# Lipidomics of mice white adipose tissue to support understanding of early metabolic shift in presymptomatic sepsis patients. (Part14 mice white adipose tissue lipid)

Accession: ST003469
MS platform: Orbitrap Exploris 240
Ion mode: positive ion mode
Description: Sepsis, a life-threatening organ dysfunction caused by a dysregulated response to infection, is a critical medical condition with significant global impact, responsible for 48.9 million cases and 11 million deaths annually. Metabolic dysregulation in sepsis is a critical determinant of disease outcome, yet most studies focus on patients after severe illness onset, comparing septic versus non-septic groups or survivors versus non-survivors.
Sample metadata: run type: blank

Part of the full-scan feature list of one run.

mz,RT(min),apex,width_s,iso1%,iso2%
541.451,18.12,5.8e4,64,-,-
786.702,18.12,5.6e4,11,-,-
875.986,18.13,7.2e4,47,-,-
753.561,18.13,6.5e4,5,-,-
804.088,18.13,5.1e4,13,-,-
291.253,18.13,4.7e4,7,-,-
956.710,18.14,6.7e4,13,-,-
1071.791,18.14,6.5e4,12,-,-
830.608,18.14,6.4e4,14,-,-
718.531,18.14,5.2e4,11,-,-
825.105,18.16,5.8e4,7,-,-
413.266,18.16,5.6e4,23,-,-
796.583,18.16,4.9e4,3,-,-
778.583,18.17,1.1e5,9,46,-
666.687,18.17,6.1e4,65,-,-
1101.815,18.17,6.0e4,15,-,-
818.275,18.17,5.8e4,16,-,-
875.318,18.17,5.8e4,5,55,-
847.618,18.18,8.1e4,22,-,-
1035.681,18.18,8.0e4,204,-,-
895.334,18.18,7.5e4,16,-,-
691.508,18.18,6.1e4,5,-,-
597.224,18.18,5.9e4,12,-,-
865.529,18.18,5.7e4,13,-,-
794.580,18.18,5.3e4,7,-,-
1041.634,18.18,5.0e4,17,-,-
726.532,18.19,8.1e4,9,-,-
799.588,18.19,7.9e4,7,-,-
569.420,18.19,6.8e4,9,-,-
593.442,18.19,5.6e4,9,-,-
817.943,18.20,7.7e4,62,-,-
746.560,18.20,6.9e4,47,-,-
791.590,18.20,6.3e4,5,-,-
784.574,18.20,5.9e4,13,-,-
614.449,18.20,5.8e4,8,-,-
496.385,18.20,5.1e4,9,-,-
797.584,18.20,5.1e4,6,-,-
611.185,18.20,4.8e4,14,-,-
769.563,18.22,8.5e4,7,-,-
1080.793,18.22,7.0e4,17,-,-
788.681,18.22,6.5e4,26,-,-
570.423,18.22,5.3e4,16,-,-
659.514,18.22,5.3e4,24,-,-
364.342,18.22,5.1e4,7,-,-
578.437,18.23,8.6e4,109,-,-
624.138,18.23,7.8e4,10,-,-
659.481,18.23,6.8e4,42,-,-
800.716,18.23,6.7e4,34,-,-
513.322,18.23,6.5e4,59,-,-
819.592,18.23,5.7e4,7,-,-
477.302,18.23,5.3e4,8,-,-
920.558,18.23,5.1e4,34,-,-
473.377,18.24,2.1e5,162,-,-
1048.803,18.24,6.9e4,161,-,-
719.536,18.24,5.7e4,8,-,-
631.894,18.24,5.3e4,14,-,-
779.582,18.24,4.7e4,8,-,-
934.028,18.24,4.7e4,10,-,-
611.628,18.24,4.7e4,16,-,-
760.228,18.25,7.9e4,17,-,-
933.694,18.25,7.4e4,65,-,-
815.598,18.25,5.1e4,9,-,-
862.625,18.25,5.1e4,7,-,-
1077.052,18.25,4.8e4,4,-,-
535.335,18.27,6.2e4,45,-,-
991.735,18.27,5.4e4,21,-,-
743.545,18.28,1.0e5,11,-,-
1020.989,18.28,6.9e4,3,-,-
516.374,18.28,5.2e4,5,-,-
652.412,18.28,5.2e4,11,-,-
300.202,18.28,4.7e4,7,-,-
832.607,18.29,6.8e4,18,-,-
1008.732,18.29,4.7e4,8,-,-
757.556,18.30,8.7e4,22,-,-
674.504,18.30,7.0e4,12,-,-
1091.744,18.30,5.4e4,45,-,-
688.520,18.31,9.1e4,157,-,-
734.526,18.31,6.1e4,5,-,-
964.781,18.31,4.9e4,5,-,-
803.589,18.32,9.5e4,37,-,-
1071.792,18.32,5.8e4,3,-,-
767.064,18.32,5.4e4,4,145,-
559.425,18.32,5.1e4,46,-,-
498.400,18.32,5.0e4,7,-,-
796.581,18.32,5.0e4,8,-,-
413.341,18.32,4.8e4,3,-,-
661.495,18.33,7.2e4,76,-,-
672.491,18.33,6.9e4,68,-,-
1101.315,18.33,6.9e4,51,-,-
691.506,18.33,5.4e4,8,-,-
753.221,18.33,4.8e4,7,-,-
232.897,18.34,6.2e4,74,-,-
875.318,18.34,6.2e4,9,-,-
736.206,18.34,5.0e4,5,-,-
661.248,18.34,4.9e4,9,-,-
836.622,18.35,7.6e4,13,-,-
834.614,18.35,6.8e4,8,-,-
469.296,18.35,5.8e4,9,-,-
585.443,18.35,5.6e4,17,-,-
256.300,18.35,5.5e4,134,-,-
